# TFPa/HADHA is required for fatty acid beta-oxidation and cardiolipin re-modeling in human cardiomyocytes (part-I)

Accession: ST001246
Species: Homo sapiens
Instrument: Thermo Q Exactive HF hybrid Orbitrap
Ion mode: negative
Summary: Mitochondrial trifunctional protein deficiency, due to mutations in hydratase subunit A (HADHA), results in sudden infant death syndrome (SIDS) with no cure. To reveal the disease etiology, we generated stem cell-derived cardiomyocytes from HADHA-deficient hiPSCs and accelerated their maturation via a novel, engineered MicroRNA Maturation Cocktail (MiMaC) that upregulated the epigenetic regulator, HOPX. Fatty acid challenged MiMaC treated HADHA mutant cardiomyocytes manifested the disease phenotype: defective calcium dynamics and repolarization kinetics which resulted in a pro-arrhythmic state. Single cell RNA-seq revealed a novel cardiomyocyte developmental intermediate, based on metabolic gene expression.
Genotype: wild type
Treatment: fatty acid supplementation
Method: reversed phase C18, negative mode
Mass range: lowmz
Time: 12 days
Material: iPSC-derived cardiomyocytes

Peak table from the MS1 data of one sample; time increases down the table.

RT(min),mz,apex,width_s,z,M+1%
1.71,385.236,3.3e5,4,-,-
1.71,114.935,2.3e5,32,-,-
1.71,371.220,1.4e5,4,-,-
1.73,141.000,4.4e5,5,-,-
1.73,212.014,3.9e5,5,-,-
1.73,121.943,1.8e5,16,-,-
1.73,215.900,1.3e5,3,-,-
1.73,208.351,1.3e5,4,-,-
1.73,211.230,1.2e5,4,-,-
1.73,160.841,1.2e5,4,-,-
1.74,246.981,2.0e5,31,-,-
1.74,212.021,5.0e5,5,-,-
1.76,119.946,5.3e5,6,-,-
1.76,143.990,2.5e5,7,-,-
1.76,111.019,1.5e5,9,-,-
1.77,118.968,1.2e5,19,-,-
1.77,212.052,1.2e5,6,-,-
1.78,116.927,9.6e5,3,-,-
1.78,284.991,1.3e5,25,-,-
1.80,212.131,6.8e5,8,-,-
1.81,132.019,6.5e5,58,-,-
1.81,142.040,2.3e5,95,-,-
1.81,393.285,1.4e5,3,-,-
1.81,192.958,1.3e5,20,-,-
1.82,127.000,7.5e5,15,-,-
1.82,120.056,5.0e5,23,-,-
1.82,130.040,4.5e5,171,-,-
1.82,136.891,1.8e5,7,-,-
1.83,347.220,1.4e5,2,-,-
1.83,115.919,5.5e5,9,-,-
1.83,134.894,5.3e5,14,-,-
1.83,361.236,3.1e5,4,1,22
1.83,325.239,1.6e5,3,-,-
1.83,505.376,1.3e5,4,-,-
1.83,381.009,1.2e5,4,-,-
1.84,144.056,3.3e5,5,-,-
1.84,463.328,2.1e5,6,-,-
1.84,245.191,1.8e5,3,-,-
1.84,299.006,1.6e5,16,-,-
1.84,139.006,1.5e5,4,-,-
1.85,344.135,1.8e5,4,-,-
1.85,368.247,1.5e5,4,-,-
1.85,223.020,1.2e5,4,-,-
1.86,127.000,7.7e5,7,-,-
1.86,338.270,5.0e5,4,1,25
1.86,369.241,3.3e5,4,-,-
1.86,119.024,2.7e5,97,-,-
1.86,311.169,1.6e5,10,-,-
1.86,339.200,1.3e5,5,-,-
1.86,491.360,1.3e5,2,-,-
1.86,160.973,1.2e5,4,-,-
1.86,212.056,2.0e5,9,-,-
1.86,328.984,1.4e5,12,-,-
1.87,212.100,1.2e5,7,-,-
1.89,141.000,4.4e5,6,-,-
1.90,119.946,5.0e5,17,-,-
1.90,413.247,4.8e5,4,1,29
1.90,143.990,2.2e5,15,-,-
1.92,212.093,2.2e5,18,-,-
1.92,116.927,9.0e5,3,-,-
1.92,239.059,3.5e5,5,-,-
1.94,181.009,1.9e5,30,-,-
1.95,212.052,1.5e5,7,-,-
1.95,106.040,6.2e5,10,-,-
1.96,127.000,6.2e5,2,-,-
1.97,413.291,7.0e5,3,1,25
1.97,486.380,3.9e5,3,1,35
1.97,399.275,2.3e5,3,1,31
1.98,267.233,1.6e5,6,-,-
1.99,212.097,1.2e5,6,-,-
2.00,198.059,1.4e5,72,-,-
2.02,212.016,6.2e5,6,-,-
2.03,106.040,5.1e5,6,-,-
2.04,463.307,1.4e5,2,-,-
2.05,116.927,8.0e5,2,-,-
2.05,212.129,6.0e5,8,-,-
2.05,568.362,4.3e5,3,1,33
2.06,141.000,4.4e5,11,-,-
2.06,558.333,1.2e5,3,-,-
2.08,413.291,2.3e5,4,1,30
2.09,123.055,1.4e5,9,-,-
2.09,105.045,1.4e5,11,-,-
2.09,393.295,1.2e5,10,-,-
2.10,108.019,1.3e5,16,-,-
2.11,106.040,5.7e5,4,-,-
2.13,212.021,4.1e5,8,1,18
2.13,215.898,1.3e5,4,-,-
2.13,208.351,1.2e5,4,-,-
2.14,211.227,1.7e5,4,-,-
2.15,106.040,5.1e5,2,-,-
2.15,143.990,2.5e5,8,-,-
2.16,212.065,5.5e5,3,-,-
2.16,121.943,2.0e5,26,-,-
2.16,212.134,5.7e5,6,-,-
2.16,208.353,1.2e5,6,-,-
2.17,119.946,5.4e5,9,-,-
2.17,116.971,3.8e5,32,-,-
2.18,243.953,1.3e5,8,-,-
2.18,212.055,2.0e5,7,-,-
2.18,222.936,1.5e5,22,-,-
2.19,122.035,2.9e5,29,-,-
2.19,212.097,1.4e5,5,-,-
2.20,132.056,4.0e5,69,-,-
2.20,148.051,2.3e5,69,-,-
2.20,449.312,2.1e5,6,-,-
2.20,139.006,1.9e5,5,-,-
2.21,344.136,2.7e5,6,-,-
2.21,377.229,2.5e5,2,-,-
2.21,340.255,8.0e5,3,-,-
2.21,115.919,7.4e5,9,-,-
2.21,419.239,6.5e5,4,-,-
2.21,304.257,6.4e5,3,-,-
2.21,109.039,5.9e5,72,-,-
2.21,587.508,5.7e5,3,-,-
2.21,408.248,5.5e5,3,-,-
2.21,315.254,4.9e5,2,-,-
2.21,293.176,4.6e5,4,-,-
2.21,413.222,4.2e5,4,-,-
2.21,463.328,4.1e5,2,-,-
2.21,101.932,3.9e5,3,-,-
2.21,374.281,3.9e5,4,-,-
2.21,615.459,3.8e5,3,-,-
2.21,254.113,3.2e5,3,-,-
2.21,313.192,3.0e5,3,-,-
2.21,326.239,3.0e5,3,-,-
2.21,156.056,2.7e5,18,-,-
2.21,536.474,2.4e5,2,-,-
2.21,368.247,2.3e5,3,-,-
2.21,354.276,1.6e5,4,-,-
2.22,118.040,5.8e5,67,-,-
2.22,351.221,4.2e5,3,-,-
2.22,353.281,4.2e5,4,-,-
2.22,258.686,3.1e5,1,-,-
2.22,251.848,2.4e5,2,-,-
2.22,141.019,1.6e5,5,-,-
2.22,440.284,1.5e5,3,-,-
2.22,134.071,1.5e5,22,-,-
2.22,495.226,1.4e5,4,-,-
2.22,355.158,1.4e5,2,-,-
2.22,554.370,1.2e5,3,-,-
2.23,260.274,3.1e5,2,-,-
2.23,358.151,4.0e5,4,-,-
2.23,250.338,3.2e5,2,-,-
2.23,395.194,2.3e5,3,-,-
2.23,159.978,2.2e5,4,-,-
2.23,256.354,2.2e5,3,-,-
2.24,127.000,8.6e5,12,-,-
2.24,214.080,5.7e5,66,-,-
2.24,439.306,4.6e5,2,-,-
2.24,513.480,2.9e5,2,-,-
2.24,251.853,2.7e5,1,-,-
2.24,491.360,1.5e5,5,-,-
2.25,212.018,8.2e5,52,-,-
2.25,212.134,5.6e5,4,-,-
2.25,141.000,5.2e5,19,-,-
2.25,157.051,2.7e5,13,-,-
2.25,339.215,2.6e5,5,-,-
2.25,120.056,5.6e5,28,-,-
2.26,114.935,1.8e5,2,-,-
2.27,901.366,3.9e5,2,1,36
2.27,370.296,1.9e5,2,-,-
2.27,356.281,1.7e5,1,-,-
2.27,106.040,6.2e5,26,-,-
2.29,131.035,1.2e5,32,-,-
2.30,243.953,1.2e5,7,-,-
2.31,119.946,5.2e5,7,-,-
2.33,212.093,2.7e5,11,-,-
2.34,105.045,1.3e5,8,-,-
2.36,116.927,8.3e5,2,-,-
2.36,127.000,7.3e5,4,-,-
2.36,211.227,1.2e5,5,-,-
2.37,136.891,1.2e5,6,-,-
2.38,375.275,4.6e5,3,1,23
2.38,212.021,4.4e5,2,-,-
2.38,546.319,1.9e5,3,-,-
2.39,148.051,1.8e5,24,-,-
2.40,465.318,5.3e5,4,1,17
2.40,449.313,2.1e5,7,-,-
2.41,365.246,3.8e5,3,1,22
2.42,122.035,3.0e5,12,-,-
2.42,181.009,2.2e5,8,-,-
2.42,286.974,1.8e5,4,-,-
2.42,204.970,1.6e5,6,-,-
2.42,270.943,1.4e5,3,-,-
2.42,410.988,1.2e5,3,-,-
2.42,217.039,1.2e5,3,-,-
2.42,139.006,7.3e5,3,-,-
2.42,293.176,7.0e5,4,1,19
2.42,184.043,5.1e5,4,-,-
2.42,280.265,4.6e5,4,-,-
2.42,246.981,4.3e5,4,-,-
2.42,220.020,3.4e5,4,-,-
2.42,159.978,2.0e5,4,1,20
2.42,158.938,1.9e5,4,-,-
2.42,166.032,1.5e5,3,-,-
2.42,137.035,1.4e5,5,-,-
2.42,265.148,1.2e5,3,-,-
2.42,352.946,1.2e5,4,-,-
2.42,603.245,1.2e5,4,-,-
2.43,394.263,9.2e5,5,1,18
2.43,244.065,8.4e5,4,-,-
2.43,311.169,6.9e5,3,1,15
2.43,101.933,6.8e5,5,-,-
2.43,613.524,6.2e5,3,1,40
2.43,117.927,4.6e5,4,-,-
2.43,505.376,3.9e5,6,1,44
2.43,463.328,3.9e5,6,1,34
2.43,358.151,3.3e5,6,1,13
2.43,156.980,3.1e5,7,-,-
2.43,481.331,2.7e5,4,-,-
2.43,377.237,2.4e5,3,-,-
2.43,365.231,2.3e5,3,-,-
2.43,328.984,2.2e5,5,-,-
2.43,299.006,2.1e5,4,-,-
2.43,160.973,2.0e5,5,-,-
2.43,223.020,2.0e5,2,-,-
2.43,303.233,2.0e5,3,-,-
2.43,381.009,2.0e5,4,-,-
2.43,297.153,1.9e5,3,-,-
2.43,413.268,1.9e5,3,-,-
2.43,431.239,1.8e5,3,-,-
2.43,114.933,1.8e5,4,-,-
2.43,419.320,1.7e5,2,-,-
2.43,146.035,1.6e5,23,-,-
2.43,159.030,1.6e5,3,-,-
2.43,345.016,1.5e5,3,-,-
2.43,102.931,1.5e5,5,-,-
2.43,141.052,1.3e5,2,-,-
2.43,326.270,1.3e5,3,-,-
2.43,439.284,1.3e5,3,-,-
2.43,212.097,1.2e5,16,-,-
2.44,445.255,4.5e5,3,1,12
2.44,349.236,3.7e5,4,-,-
2.44,339.199,3.6e5,4,-,-
2.44,415.262,3.4e5,3,-,-
2.44,317.225,2.6e5,3,-,-
2.44,521.241,2.0e5,2,-,-
2.44,466.300,2.0e5,4,-,-
2.44,433.336,1.9e5,4,-,-
2.44,403.244,1.8e5,3,-,-
2.44,439.238,1.5e5,3,-,-
2.44,305.023,1.4e5,4,-,-
2.44,563.505,1.3e5,3,-,-
2.45,439.307,2.4e5,4,-,-
2.45,215.009,1.2e5,6,-,-
2.45,327.254,4.5e5,4,-,-
2.45,344.136,2.0e5,7,-,-
2.46,212.926,1.9e5,3,-,-
2.47,134.893,3.2e5,2,-,-
2.47,121.040,2.1e5,6,-,-
2.47,491.360,1.9e5,6,-,-
2.48,165.978,1.7e5,2,-,-
2.48,143.035,1.2e5,6,-,-
2.49,119.946,4.9e5,6,-,-
2.50,212.015,5.1e5,3,-,-
2.51,212.065,7.2e5,17,-,-
2.51,212.134,6.5e5,6,-,-
2.51,212.056,2.0e5,13,-,-
2.51,389.291,7.5e5,4,1,22
2.51,375.275,1.4e5,4,-,-
2.52,141.000,4.1e5,6,-,-
2.53,134.894,3.3e5,20,-,-
2.53,211.227,1.7e5,4,-,-
2.53,212.926,1.7e5,6,-,-
2.54,135.035,1.6e5,40,-,-
2.54,441.278,1.2e5,3,-,-
2.55,465.322,4.8e5,3,1,35
2.55,451.307,2.4e5,3,1,31
2.56,401.291,7.0e5,3,1,24
2.57,391.263,2.2e5,4,1,29
2.57,119.946,4.8e5,4,-,-
2.57,212.021,4.1e5,2,-,-
2.58,212.015,5.7e5,4,-,-
2.58,118.968,1.3e5,31,-,-
2.63,127.000,7.7e5,2,-,-
2.63,143.990,2.3e5,13,-,-
2.63,116.927,8.2e5,9,-,-
2.63,212.056,2.1e5,8,-,-
2.63,212.097,1.4e5,6,-,-
2.64,119.946,5.1e5,8,-,-
2.64,243.953,1.6e5,11,-,-
2.65,121.943,1.9e5,14,-,-
2.65,212.926,1.9e5,4,-,-
2.65,211.228,1.8e5,3,-,-
2.66,465.323,1.2e5,2,-,-
2.67,212.128,4.7e5,9,-,-
2.68,212.021,4.7e5,3,-,-
2.69,401.291,3.3e5,3,1,25
2.69,121.943,1.6e5,3,-,-
2.70,465.304,1.3e5,3,-,-
2.71,115.029,1.3e5,9,-,-
2.72,212.018,7.0e5,2,-,-
2.72,198.059,1.4e5,42,-,-
2.73,212.134,5.0e5,2,-,-
2.73,212.052,1.2e5,6,-,-
2.74,284.991,1.5e5,14,-,-
2.75,106.040,5.5e5,4,-,-
2.75,208.352,1.3e5,5,-,-
2.76,212.021,5.3e5,4,-,-
2.76,212.090,3.7e5,40,-,-
2.76,122.035,2.7e5,17,-,-
2.76,242.176,7.0e5,3,1,17
2.76,215.897,1.3e5,6,-,-
2.77,116.927,8.3e5,4,-,-
2.78,212.084,9.4e5,47,-,-
2.78,212.015,6.1e5,10,-,-
2.78,121.943,1.7e5,12,-,-
2.78,223.028,1.6e5,3,-,-
2.78,211.230,1.4e5,2,-,-
2.78,212.924,1.2e5,2,-,-
2.79,212.130,7.4e5,6,1,10
2.79,239.059,6.5e5,3,-,-
2.79,119.946,4.9e5,21,-,-
2.79,313.079,2.7e5,3,1,9
2.80,143.990,1.9e5,14,-,-
2.82,212.056,2.3e5,5,-,-
2.83,148.051,1.6e5,24,-,-
2.84,116.927,8.5e5,3,-,-
2.84,395.296,1.8e5,3,1,25
2.87,116.933,1.4e5,27,-,-
2.87,118.040,5.3e5,113,-,-
2.88,212.086,9.1e5,57,-,-
2.88,473.306,5.9e5,3,1,32
2.88,212.052,1.3e5,3,-,-
2.89,212.065,6.1e5,7,-,-
2.90,222.936,1.5e5,39,-,-
2.90,208.353,1.5e5,4,-,-
2.91,142.040,2.1e5,34,-,-
2.92,242.176,9.5e5,3,1,15
2.92,157.122,7.1e5,3,1,9
2.92,120.056,4.4e5,32,-,-
2.92,111.019,1.3e5,9,-,-
2.92,386.328,1.2e5,3,-,-
2.93,115.919,9.7e5,8,-,-
2.93,344.136,4.0e5,4,-,-
2.93,333.280,3.9e5,3,-,-
2.93,299.006,2.1e5,4,-,-
2.93,339.200,1.8e5,4,-,-
2.93,287.994,1.6e5,3,-,-
2.93,298.130,1.2e5,2,-,-
2.93,381.010,1.2e5,4,-,-
2.93,410.987,1.2e5,1,-,-
2.93,305.023,1.2e5,4,-,-
2.93,491.360,6.7e5,4,1,36
2.93,293.176,4.3e5,5,-,-
2.93,599.526,2.0e5,3,-,-
2.93,236.971,2.0e5,5,-,-
2.93,247.017,1.7e5,3,-,-
2.93,470.198,1.6e5,2,-,-
2.93,316.104,1.4e5,3,-,-
2.93,204.970,1.4e5,3,-,-
2.93,393.588,1.4e5,3,-,-
2.94,100.828,7.9e5,3,-,-
2.94,212.015,6.6e5,3,-,-
2.94,212.129,6.4e5,3,-,-
2.94,139.006,4.7e5,3,-,-
2.94,220.020,2.8e5,4,-,-
2.94,627.558,2.0e5,3,-,-
2.94,405.541,1.6e5,2,-,-
2.95,202.987,4.0e5,50,-,-
2.95,181.009,2.5e5,3,-,-
2.95,141.052,1.9e5,3,-,-
2.95,404.161,1.6e5,2,-,-
2.95,133.051,1.6e5,3,-,-
2.95,286.974,1.5e5,3,-,-
2.95,449.312,6.5e5,4,1,39
2.95,144.056,3.5e5,72,-,-
2.95,302.088,2.0e5,3,-,-
2.95,188.971,1.9e5,10,-,-
2.95,270.975,1.5e5,4,-,-
2.96,481.331,1.5e5,5,-,-
2.96,211.229,1.5e5,3,-,-
2.96,443.211,1.4e5,3,-,-
2.97,102.931,1.7e5,7,-,-
2.97,158.938,1.4e5,7,-,-
2.97,258.252,1.4e5,9,-,-
2.98,359.280,2.5e5,3,-,-
2.98,118.003,2.1e5,48,-,-
2.98,143.990,1.9e5,9,-,-
2.98,243.953,1.4e5,6,-,-
3.00,212.049,1.4e5,8,-,-
3.01,116.927,8.6e5,3,-,-
3.01,381.337,2.4e5,4,-,-
3.02,212.065,8.1e5,7,-,-
3.02,212.056,2.5e5,4,-,-
3.05,212.059,3.4e5,7,-,-
3.05,211.227,1.4e5,6,-,-
3.05,133.051,1.2e5,3,-,-
3.06,106.040,5.4e5,32,-,-
3.06,301.254,2.3e5,2,-,-
3.06,467.338,2.2e5,2,-,-
3.06,215.899,1.4e5,10,-,-
3.06,192.958,1.2e5,3,-,-
3.06,134.893,2.2e5,7,-,-
3.06,143.915,1.3e5,7,-,-
3.07,132.019,4.4e5,6,-,-
3.07,450.315,2.2e5,3,-,-
3.07,302.089,1.5e5,2,-,-
3.07,269.088,1.4e5,4,-,-
3.07,223.020,1.3e5,4,-,-
